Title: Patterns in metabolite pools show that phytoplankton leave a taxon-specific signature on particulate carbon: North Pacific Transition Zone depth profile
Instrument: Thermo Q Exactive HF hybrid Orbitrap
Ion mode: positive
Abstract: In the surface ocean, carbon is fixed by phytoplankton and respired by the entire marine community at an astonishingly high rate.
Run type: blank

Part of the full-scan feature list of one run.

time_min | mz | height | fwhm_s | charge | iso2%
13.66 | 234.134 | 3.5e4 | 53 | - | -
13.66 | 313.044 | 3.2e4 | 60 | - | -
13.71 | 93.074 | 3.3e4 | 112 | - | -
13.72 | 294.952 | 4.4e4 | 115 | - | -
13.72 | 335.978 | 3.6e4 | 71 | - | -
13.72 | 305.001 | 3.1e4 | 19 | - | -
13.75 | 200.975 | 9.1e4 | 10 | - | -
13.75 | 313.996 | 6.0e4 | 126 | - | -
13.75 | 255.029 | 4.3e4 | 10 | - | -
13.75 | 222.149 | 3.3e4 | 31 | - | -
13.75 | 240.967 | 3.2e4 | 7 | - | -
13.77 | 178.993 | 2.1e5 | 9 | - | -
13.77 | 390.081 | 5.0e4 | 9 | - | -
13.77 | 275.977 | 3.4e4 | 8 | - | -
13.82 | 175.144 | 1.1e5 | 17 | - | -
13.88 | 182.060 | 3.9e4 | 78 | - | -
13.88 | 207.018 | 3.6e4 | 81 | - | -
13.92 | 334.023 | 3.5e4 | 79 | - | -
13.94 | 314.018 | 4.1e4 | 69 | - | -
13.94 | 138.091 | 3.2e4 | 45 | - | -
13.96 | 398.994 | 5.1e4 | 69 | - | -
13.96 | 181.048 | 3.6e4 | 173 | - | -
13.97 | 130.967 | 2.2e5 | 92 | - | -
13.97 | 186.160 | 5.6e4 | 67 | - | -
13.97 | 164.930 | 4.4e4 | 73 | - | -
13.99 | 74.072 | 6.2e4 | 102 | - | -
13.99 | 212.986 | 5.7e4 | 72 | - | -
14.02 | 286.990 | 5.8e4 | 7 | - | -
14.02 | 347.993 | 3.4e4 | 64 | - | -
14.03 | 165.009 | 8.6e4 | 102 | - | -
14.03 | 139.999 | 4.3e4 | 64 | - | -
14.03 | 167.007 | 4.1e4 | 103 | - | -
14.09 | 167.013 | 5.7e4 | 87 | - | -
14.09 | 689.211 | 3.9e4 | 30 | - | -
14.11 | 684.256 | 5.4e4 | 24 | - | -
14.11 | 121.076 | 4.7e4 | 99 | - | -
14.11 | 126.075 | 3.4e4 | 73 | - | -
14.11 | 193.109 | 3.1e4 | 129 | - | -
14.12 | 200.983 | 4.0e4 | 10 | - | -
14.14 | 212.033 | 1.1e5 | 69 | - | -
14.14 | 123.041 | 7.0e4 | 129 | - | -
14.14 | 181.026 | 6.4e4 | 62 | - | -
14.16 | 159.044 | 5.0e4 | 79 | - | -
14.16 | 141.034 | 3.1e4 | 42 | - | -
14.20 | 71.061 | 2.3e5 | 78 | - | -
14.22 | 388.073 | 7.4e4 | 11 | - | -
14.22 | 156.991 | 3.4e4 | 130 | - | -
14.23 | 142.948 | 4.9e4 | 72 | - | -
14.25 | 78.956 | 3.4e4 | 42 | - | -
14.29 | 162.929 | 1.7e5 | 45 | - | -
14.29 | 290.035 | 1.4e5 | 64 | - | -
14.29 | 213.094 | 7.1e4 | 13 | - | -
14.29 | 166.975 | 7.0e4 | 60 | - | -
14.29 | 149.014 | 4.9e4 | 74 | - | -
14.29 | 448.024 | 4.2e4 | 19 | - | -
14.29 | 171.959 | 4.2e4 | 81 | - | -
14.29 | 368.053 | 3.6e4 | 16 | - | -
14.31 | 86.072 | 1.9e5 | 55 | - | -
14.31 | 157.042 | 6.8e4 | 16 | - | -
14.31 | 96.081 | 3.5e4 | 215 | - | -
14.31 | 580.138 | 3.5e4 | 17 | - | -
14.32 | 413.014 | 1.2e5 | 18 | - | -
14.32 | 434.996 | 3.2e4 | 18 | - | -
14.34 | 291.069 | 1.3e5 | 83 | - | -
14.34 | 364.065 | 5.7e4 | 18 | - | -
14.34 | 392.036 | 3.2e4 | 20 | - | -
14.36 | 268.893 | 9.5e4 | 44 | - | -
14.36 | 157.029 | 5.2e4 | 132 | - | -
14.39 | 248.010 | 3.2e4 | 13 | - | -
14.40 | 168.946 | 7.0e4 | 43 | - | -
14.40 | 304.937 | 6.5e4 | 64 | - | -
14.40 | 106.972 | 3.2e4 | 75 | - | -
14.42 | 395.999 | 4.0e4 | 42 | - | -
14.43 | 269.025 | 7.7e4 | 8 | - | -
14.43 | 96.958 | 6.8e4 | 55 | - | -
14.45 | 144.928 | 1.1e5 | 62 | - | -
14.45 | 256.059 | 1.0e5 | 60 | - | -
14.45 | 283.019 | 6.3e4 | 20 | - | -
14.45 | 252.025 | 3.2e4 | 48 | - | -
14.45 | 305.001 | 3.2e4 | 19 | - | -
14.46 | 356.006 | 1.0e5 | 59 | - | -
14.46 | 136.950 | 8.2e4 | 60 | - | -
14.46 | 60.058 | 5.9e4 | 18 | - | -
14.46 | 143.011 | 4.5e4 | 113 | - | -
14.48 | 203.956 | 2.1e5 | 64 | - | -
14.48 | 194.988 | 1.1e5 | 7 | - | -
14.48 | 164.067 | 8.5e4 | 219 | - | -
14.48 | 236.897 | 3.5e4 | 51 | - | -
14.49 | 216.970 | 5.4e4 | 7 | - | -
14.51 | 205.972 | 3.5e4 | 66 | - | -
14.54 | 203.150 | 1.4e5 | 12 | - | -
14.54 | 240.957 | 1.2e5 | 4 | - | -
14.54 | 153.091 | 3.2e4 | 541 | - | -
14.56 | 262.888 | 2.3e5 | 3 | - | -
14.56 | 354.026 | 1.4e5 | 3 | - | -
14.56 | 183.965 | 1.3e5 | 4 | - | -
14.56 | 270.148 | 7.9e4 | 6 | - | -
14.56 | 84.045 | 5.6e4 | 50 | - | -
14.56 | 217.970 | 3.5e4 | 4 | - | -
14.57 | 367.094 | 1.3e5 | 13 | - | -
14.57 | 309.041 | 7.5e4 | 32 | - | -
14.59 | 411.989 | 1.6e5 | 11 | - | -
14.59 | 413.987 | 7.7e4 | 12 | - | -
14.59 | 192.888 | 5.9e4 | 243 | - | -
14.59 | 162.009 | 3.8e4 | 44 | - | -
14.63 | 263.149 | 1.2e5 | 17 | 2 | -
14.63 | 145.979 | 1.0e5 | 595 | - | -
14.63 | 367.952 | 5.3e4 | 29 | - | -
14.63 | 651.000 | 4.7e4 | 19 | - | -
14.63 | 199.181 | 4.1e4 | 134 | - | -
14.63 | 192.138 | 4.1e4 | 15 | - | -
14.63 | 261.005 | 3.4e4 | 45 | - | -
14.63 | 308.197 | 3.3e4 | 16 | - | -
14.65 | 292.942 | 1.7e5 | 38 | - | -
14.65 | 577.973 | 1.6e5 | 15 | - | -
14.65 | 535.506 | 1.1e5 | 14 | 1 | -
14.65 | 767.492 | 9.1e4 | 16 | 1 | -
14.65 | 826.885 | 4.7e4 | 11 | - | -
14.65 | 227.509 | 4.1e4 | 11 | - | -
14.66 | 135.032 | 2.2e5 | 22 | - | -
14.66 | 345.989 | 2.0e5 | 18 | - | -
14.66 | 116.001 | 1.6e5 | 21 | - | -
14.66 | 60.058 | 1.0e5 | 28 | - | -
14.66 | 823.491 | 9.6e4 | 10 | 1 | -
14.66 | 599.955 | 3.7e4 | 28 | - | -
14.68 | 481.903 | 2.1e5 | 27 | - | -
14.68 | 482.000 | 9.6e4 | 14 | - | -
14.68 | 179.010 | 6.1e4 | 32 | - | -
14.68 | 766.993 | 5.4e4 | 15 | - | -
14.68 | 265.104 | 3.6e4 | 34 | - | -
14.68 | 161.059 | 3.3e4 | 17 | - | -
14.70 | 711.991 | 1.8e5 | 15 | - | -
14.70 | 690.971 | 1.4e5 | 15 | - | -
14.70 | 596.897 | 1.4e5 | 18 | - | -
14.70 | 711.892 | 9.8e4 | 23 | - | -
14.70 | 462.978 | 8.9e4 | 12 | - | -
14.70 | 456.885 | 7.3e4 | 33 | - | -
14.70 | 231.994 | 6.1e4 | 17 | - | -
14.70 | 367.007 | 5.5e4 | 12 | - | -
14.70 | 292.048 | 4.2e4 | 21 | - | -
14.70 | 251.985 | 3.9e4 | 39 | - | -
14.70 | 177.045 | 3.8e4 | 6 | - | -
14.70 | 637.028 | 3.3e4 | 8 | - | -
14.71 | 252.977 | 2.3e5 | 37 | - | -
14.71 | 134.027 | 2.0e5 | 21 | - | -
14.71 | 366.909 | 1.8e5 | 28 | - | -
14.71 | 482.965 | 1.1e5 | 29 | - | -
14.71 | 826.985 | 9.5e4 | 14 | - | -
14.71 | 712.953 | 9.3e4 | 24 | - | -
14.71 | 880.988 | 6.5e4 | 16 | - | -
14.71 | 232.999 | 6.2e4 | 14 | - | -
14.71 | 881.987 | 6.0e4 | 11 | - | -
14.71 | 598.893 | 4.0e4 | 23 | - | -
14.71 | 713.887 | 4.0e4 | 20 | - | -
14.71 | 522.035 | 3.1e4 | 23 | - | -
14.72 | 333.968 | 2.0e5 | 32 | - | -
14.72 | 134.025 | 1.9e5 | 24 | - | -
14.72 | 596.996 | 1.8e5 | 16 | - | -
14.72 | 765.994 | 8.3e4 | 15 | - | -
14.72 | 708.498 | 5.7e4 | 9 | - | -
14.72 | 692.967 | 4.5e4 | 15 | - | -
14.72 | 235.951 | 4.3e4 | 30 | - | -
14.72 | 252.013 | 3.9e4 | 17 | - | -
14.72 | 714.949 | 3.3e4 | 19 | - | -
14.74 | 407.936 | 1.3e5 | 24 | - | -
14.74 | 597.959 | 1.2e5 | 26 | - | -
14.74 | 458.883 | 6.1e4 | 18 | - | -
14.76 | 149.931 | 5.3e4 | 48 | - | -
14.76 | 147.978 | 4.9e4 | 259 | - | -
14.76 | 254.973 | 3.3e4 | 31 | - | -
14.76 | 827.946 | 3.2e4 | 25 | - | -
14.77 | 251.991 | 1.1e5 | 96 | - | -
14.77 | 709.496 | 4.3e4 | 13 | - | -
14.77 | 249.027 | 4.2e4 | 21 | - | -
14.77 | 166.144 | 3.1e4 | 52 | - | -
14.79 | 111.056 | 2.1e5 | 13 | - | -
14.79 | 134.034 | 3.5e4 | 19 | - | -
14.80 | 367.971 | 1.1e5 | 31 | - | -
14.80 | 665.838 | 4.0e4 | 11 | - | -
14.80 | 132.632 | 3.1e4 | 13 | - | -
14.82 | 180.159 | 4.3e4 | 312 | - | -
14.83 | 483.900 | 5.3e4 | 25 | - | -
14.83 | 222.149 | 3.2e4 | 94 | - | -
14.85 | 177.054 | 7.4e4 | 38 | - | -
14.87 | 442.869 | 1.1e5 | 76 | - | -
14.91 | 324.846 | 7.6e4 | 116 | - | -
14.93 | 223.977 | 1.1e5 | 98 | - | -
14.93 | 241.003 | 4.5e4 | 33 | - | -
14.94 | 194.887 | 5.9e4 | 142 | - | -
14.94 | 101.108 | 4.7e4 | 55 | - | -
14.94 | 326.844 | 4.0e4 | 73 | - | -
14.97 | 183.161 | 3.3e4 | 87 | - | -
14.99 | 444.867 | 9.6e4 | 77 | - | -
15.05 | 127.098 | 1.3e5 | 83 | - | -
15.16 | 236.916 | 8.3e4 | 239 | - | -
15.16 | 195.121 | 3.7e4 | 479 | - | -
15.18 | 397.912 | 7.5e4 | 51 | - | -
15.18 | 221.897 | 6.6e4 | 220 | - | -
15.20 | 136.062 | 7.6e4 | 77 | - | -
15.20 | 279.890 | 5.3e4 | 161 | - | -
